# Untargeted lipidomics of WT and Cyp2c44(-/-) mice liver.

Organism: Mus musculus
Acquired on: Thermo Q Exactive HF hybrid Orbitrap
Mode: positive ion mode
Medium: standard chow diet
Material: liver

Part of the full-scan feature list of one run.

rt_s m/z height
443 412.3417 1.2e6
443 580.5296 1.1e6
443 458.4198 1.1e6
443 557.4563 1.1e7
443 510.4512 7.3e6
443 415.3348 3.7e6
443 441.3502 2.0e6
443 221.1320 1.5e6
443 527.3873 1.1e6
443 221.1389 1.0e6
443 478.4016 1.0e6
444 435.4191 8.0e6
444 557.3985 6.3e6
444 583.4140 5.1e6
444 528.4980 4.1e6
444 539.4456 3.8e6
444 494.3599 3.2e6
444 849.5095 3.1e6
444 526.4095 2.7e6
444 889.4999 2.5e6
444 664.5156 1.4e6
444 822.5324 1.3e6
445 816.5761 9.5e6
445 587.4305 4.3e6
445 778.5032 3.8e6
445 638.4994 3.5e6
445 519.4401 3.4e6
445 605.4404 3.1e6
445 784.5501 2.9e6
445 435.3465 1.8e6
445 598.5405 1.5e6
445 496.3992 1.1e6
446 440.3728 5.8e6
446 874.5824 3.7e6
446 714.5331 2.2e6
446 510.3699 2.2e6
446 536.4666 2.0e6
446 423.3462 1.9e6
447 312.3260 4.8e6
447 456.3676 3.7e6
